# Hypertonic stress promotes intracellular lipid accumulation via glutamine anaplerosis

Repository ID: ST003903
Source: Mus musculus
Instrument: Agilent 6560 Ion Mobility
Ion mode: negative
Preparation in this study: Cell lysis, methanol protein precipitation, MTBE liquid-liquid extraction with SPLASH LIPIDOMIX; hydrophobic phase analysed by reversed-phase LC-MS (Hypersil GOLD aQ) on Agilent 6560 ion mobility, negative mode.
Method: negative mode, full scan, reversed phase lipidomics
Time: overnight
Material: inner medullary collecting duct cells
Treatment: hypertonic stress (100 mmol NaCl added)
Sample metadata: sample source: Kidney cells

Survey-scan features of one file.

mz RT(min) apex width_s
781.4896 11.20 1.8e4 6
871.5458 11.20 1.7e4 7
649.5734 11.20 1.7e4 11
665.6024 11.20 1.5e4 7
779.6490 11.20 1.5e4 9
735.6443 11.20 1.4e4 10
749.3911 11.20 1.4e4 6
187.0606 11.20 1.3e4 11
529.2992 11.20 1.3e4 9
677.6036 11.20 1.3e4 9
475.2885 11.20 1.3e4 13
579.2918 11.20 1.3e4 8
614.3096 11.20 1.2e4 8
849.6912 11.20 1.2e4 7
851.6853 11.20 1.2e4 9
791.6530 11.20 1.2e4 9
665.3484 11.20 1.2e4 6
523.2713 11.20 1.2e4 7
259.1177 11.20 1.2e4 15
825.6660 11.20 1.2e4 8
551.2930 11.20 1.2e4 7
733.6229 11.20 1.1e4 8
608.2897 11.20 1.1e4 6
835.6778 11.20 1.1e4 8
509.4546 11.20 1.1e4 10
689.3500 11.20 1.1e4 6
863.6904 11.20 1.1e4 8
467.3722 11.20 1.0e4 9
539.4974 11.20 1.0e4 8
541.2767 11.20 1.0e4 6
824.6679 11.20 1.0e4 7
515.2830 11.20 9.9e3 7
535.5075 11.20 9.9e3 8
271.1907 11.20 9.9e3 52
417.2117 11.20 9.1e3 8
553.4833 11.22 1.4e4 12
723.6432 11.22 1.4e4 9
918.5459 11.22 1.3e4 7
285.2067 11.22 1.2e4 17
357.1903 11.22 1.2e4 9
329.1601 11.22 1.2e4 12
273.0977 11.22 1.1e4 12
511.4353 11.22 1.0e4 10
144.9917 11.23 2.2e4 65
565.5184 11.23 2.1e4 17
734.4850 11.23 1.4e4 16
869.0533 11.25 9.0e3 67
129.0189 11.27 1.4e4 6
919.0567 11.27 7.7e3 62
921.0583 11.27 7.7e3 64
833.0499 11.28 9.2e3 67
819.0487 11.28 8.7e3 67
879.0543 11.28 8.1e3 67
681.0358 11.30 8.7e3 67
455.0156 11.32 1.4e4 64
284.9998 11.32 1.1e4 62
664.4188 11.32 1.0e4 7
499.0190 11.33 1.1e4 62
459.0198 11.33 9.7e3 7
162.9829 11.33 8.4e3 10
813.5360 11.35 1.7e4 10
685.5283 11.35 1.5e4 11
369.0036 11.35 1.2e4 35
407.0108 11.35 1.0e4 50
489.0188 11.35 9.8e3 65
267.0063 11.35 7.9e3 18
363.0086 11.37 1.1e4 55
1475.0705 11.37 1.0e4 13
467.0155 11.37 1.0e4 66
385.0097 11.37 9.9e3 62
587.0310 11.37 9.7e3 8
209.0032 11.37 9.3e3 23
303.0027 11.37 9.0e3 26
347.0087 11.37 9.0e3 15
717.0422 11.37 8.8e3 68
311.0063 11.37 8.3e3 28
252.9908 11.37 8.2e3 13
867.5380 11.38 2.3e4 11
194.9893 11.38 1.3e4 52
204.9907 11.38 1.3e4 64
405.0135 11.38 1.2e4 63
437.0169 11.38 1.1e4 44
515.0201 11.38 1.1e4 60
435.0131 11.38 1.1e4 67
387.0135 11.38 1.1e4 47
519.0228 11.38 1.1e4 66
511.0220 11.38 1.1e4 65
419.0126 11.38 1.0e4 48
321.0082 11.38 1.0e4 50
565.0263 11.38 1.0e4 67
1449.0660 11.38 9.1e3 11
327.0060 11.38 8.8e3 14
273.0145 11.38 8.5e3 9
218.9880 11.38 8.1e3 23
186.9996 11.38 8.1e3 37
881.0549 11.38 8.1e3 65
661.4629 11.38 8.0e3 6
319.0023 11.40 1.4e4 54
236.9969 11.40 1.4e4 51
269.0010 11.40 1.3e4 65
323.0088 11.40 1.3e4 64
355.0113 11.40 1.2e4 52
463.0169 11.40 1.2e4 65
254.9870 11.40 1.2e4 41
226.9966 11.40 1.1e4 49
333.0082 11.40 1.1e4 65
361.0087 11.40 1.1e4 62
515.0223 11.40 1.1e4 11
427.0142 11.40 1.1e4 64
509.0221 11.40 1.0e4 65
365.0112 11.40 1.0e4 63
443.0159 11.40 1.0e4 65
337.0075 11.40 9.7e3 14
409.0105 11.40 9.3e3 62
585.0284 11.40 9.2e3 25
541.0233 11.40 8.9e3 11
255.0048 11.40 8.9e3 34
241.0072 11.40 8.8e3 16
266.9875 11.40 8.5e3 18
351.0064 11.42 1.4e4 53
309.0008 11.42 1.3e4 65
242.9877 11.42 1.2e4 19
415.0138 11.42 1.2e4 63
806.5030 11.42 1.2e4 15
345.0075 11.42 1.2e4 58
224.9984 11.42 1.1e4 46
230.9873 11.42 1.1e4 46
561.0267 11.42 1.1e4 66
359.0033 11.42 1.1e4 51
613.0280 11.42 1.0e4 66
263.0024 11.42 1.0e4 22
615.0299 11.42 1.0e4 68
605.0300 11.42 1.0e4 66
282.9993 11.42 1.0e4 9
377.0080 11.42 9.7e3 14
705.0392 11.42 9.6e3 67
329.0050 11.42 9.3e3 46
347.0060 11.42 9.1e3 38
231.0033 11.42 9.1e3 40
795.0459 11.42 8.5e3 67
816.5015 11.43 1.8e4 12
757.5019 11.43 1.3e4 10
307.0033 11.43 1.3e4 63
529.0237 11.43 1.3e4 65
331.0010 11.43 1.2e4 35
579.0267 11.43 1.1e4 66
413.0116 11.43 1.1e4 66
313.0057 11.43 1.1e4 58
389.0093 11.43 1.1e4 65
325.0023 11.43 1.1e4 43
607.0314 11.43 1.0e4 65
639.0344 11.43 9.9e3 65
343.0045 11.43 9.5e3 50
859.0521 11.43 8.8e3 59
228.9909 11.43 8.3e3 37
1452.0329 11.43 8.0e3 4
286.9980 11.45 1.3e4 10
259.0010 11.45 1.1e4 64
569.0266 11.45 1.1e4 65
495.0202 11.45 1.1e4 65
571.0280 11.45 1.0e4 65
665.0359 11.45 9.6e3 66
765.5096 11.45 9.4e3 15
553.0254 11.45 9.4e3 68
739.0422 11.45 9.4e3 61
773.0440 11.45 9.3e3 36
295.0038 11.45 9.0e3 32
703.0409 11.45 8.9e3 19
305.0199 11.45 8.4e3 16
243.0043 11.45 7.7e3 14
540.4633 11.47 2.3e4 9
433.0131 11.47 1.3e4 64
925.5047 11.47 1.3e4 7
804.5199 11.47 1.1e4 11
737.0424 11.47 1.1e4 65
403.0119 11.47 1.1e4 63
501.0214 11.47 1.0e4 65
747.0420 11.47 1.0e4 23
779.0459 11.47 9.0e3 62
699.0389 11.47 8.8e3 66
547.5089 11.47 8.7e3 24
244.9975 11.47 8.7e3 14
219.0038 11.47 8.0e3 28
423.0109 11.48 1.2e4 65
453.0151 11.48 1.1e4 65
381.0072 11.48 1.1e4 51
447.0168 11.48 1.1e4 65
264.9909 11.48 1.1e4 21
517.0218 11.48 1.0e4 38
445.0146 11.48 1.0e4 42
479.0207 11.48 1.0e4 43
673.0356 11.48 9.8e3 68
180.9907 11.48 9.3e3 45
696.5408 11.48 8.0e3 6
1478.0442 11.50 1.3e4 12
417.0122 11.50 1.1e4 65
371.0103 11.50 1.1e4 65
481.0163 11.50 1.1e4 66
687.0379 11.50 1.1e4 66
645.0309 11.50 1.0e4 67
